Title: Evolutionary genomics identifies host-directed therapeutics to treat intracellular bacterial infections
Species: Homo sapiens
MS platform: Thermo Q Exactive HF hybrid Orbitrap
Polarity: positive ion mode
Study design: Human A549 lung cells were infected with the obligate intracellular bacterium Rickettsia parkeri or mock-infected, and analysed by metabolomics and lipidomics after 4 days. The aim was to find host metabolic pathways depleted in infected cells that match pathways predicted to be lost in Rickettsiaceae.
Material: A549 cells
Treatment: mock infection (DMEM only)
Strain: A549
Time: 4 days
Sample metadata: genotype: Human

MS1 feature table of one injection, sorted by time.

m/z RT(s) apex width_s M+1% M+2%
183.1469 530 1.3e6 3 - -
64.0159 530 1.1e6 13 - -
198.0846 530 8.3e5 3 - -
199.0689 530 7.8e5 4 - -
270.1639 530 6.8e5 4 - -
214.9690 530 4.5e5 15 - -
117.1022 530 4.1e5 3 - -
113.0709 530 3.9e5 4 - -
243.0949 530 3.0e5 5 - -
90.9766 530 2.8e5 5 - -
799.9423 530 2.7e5 4 - -
728.4403 530 2.7e5 3 - -
210.1576 530 2.4e5 5 - -
104.0705 530 2.3e5 26 - -
457.1661 530 2.3e5 5 - -
214.1003 530 4.3e5 18 - -
77.0390 530 4.0e5 7 - -
203.0525 531 1.3e6 2 - -
222.0970 531 9.1e5 5 14 -
217.0885 531 4.7e5 27 - -
380.1659 531 4.1e5 3 - -
119.0685 531 4.0e5 60 - -
216.0946 531 3.8e5 17 - -
294.1810 531 2.5e6 3 16 -
84.0444 531 1.7e6 3 - -
328.1500 531 1.0e6 4 - -
214.0799 531 5.2e5 18 - -
182.1024 531 4.2e5 6 - -
790.4269 531 2.9e5 6 81 -
302.1343 532 1.2e6 4 11 -
204.0978 532 1.0e6 3 - -
226.0795 532 9.2e5 3 - -
622.2800 532 6.6e5 3 33 -
214.1015 532 5.2e5 11 - -
798.9400 532 4.7e5 6 85 -
600.2981 532 4.5e5 3 26 -
354.2132 532 4.4e5 3 - -
198.0523 532 4.3e5 4 - -
529.2611 532 3.9e5 3 16 -
551.2431 532 3.2e5 3 - -
301.1503 532 3.2e5 8 - -
345.1766 532 2.9e5 6 - -
801.4173 532 2.3e5 6 95 -
214.0772 532 5.0e5 18 - -
77.0390 532 3.5e5 8 - -
238.0449 533 2.0e6 5 6 -
322.1064 533 9.8e5 3 14 -
787.4762 533 5.9e5 3 88 -
539.3077 533 4.6e5 3 112 -
373.2555 533 4.3e5 3 - -
431.1186 533 3.9e5 4 - -
260.1239 533 2.9e5 8 - -
365.1051 533 2.2e6 8 - -
472.6086 533 9.1e5 4 81 -
374.1555 533 5.6e5 3 17 -
260.0268 533 4.1e5 4 - -
708.4085 533 3.0e5 2 63 -
329.2055 533 2.3e5 5 54 -
345.2242 534 1.7e6 3 16 -
312.1663 534 2.2e5 4 - -
332.0949 534 1.9e6 5 14 -
274.0919 534 5.6e5 4 15 -
564.3173 535 1.3e6 4 57 -
74.0600 535 6.8e5 4 - -
292.1024 535 6.5e5 5 14 -
493.2783 535 3.9e5 3 47 -
702.3776 535 3.0e5 2 - -
354.0768 535 2.4e5 5 - -
260.1966 535 2.1e6 3 12 -
326.1820 535 2.5e5 3 - -
61.0398 535 7.1e5 5 - -
100.0757 536 1.9e6 2 - -
241.0793 536 8.5e5 4 - -
88.1120 536 2.3e5 26 - -
402.0938 536 2.1e6 2 14 3
118.0862 536 2.1e6 18 - -
204.1474 536 2.1e6 3 4 -
74.0964 536 1.8e6 4 - -
102.1277 536 6.6e5 4 - -
182.9850 536 4.4e5 20 - -
158.1287 536 4.1e5 3 - -
332.6923 536 3.5e5 6 - -
423.7283 536 2.7e5 4 42 -
424.0754 536 2.2e5 3 - -
225.1321 537 2.4e5 3 - -
100.0757 537 1.9e6 3 - -
343.1233 537 3.0e5 7 - -
360.1498 537 6.5e5 7 16 -
833.4585 537 5.1e5 3 145 -
366.1086 537 3.3e5 7 - -
312.1163 538 6.9e5 3 - -
252.6390 538 4.4e5 5 23 -
119.0684 538 3.9e5 11 - -
405.1436 538 3.1e5 3 - -
367.1208 539 9.6e5 4 15 -
168.0766 539 2.5e5 5 - -
114.0662 539 1.7e6 3 - -
90.0549 539 8.1e5 3 - -
195.0028 539 5.9e5 3 - -
216.9847 539 4.0e5 3 - -
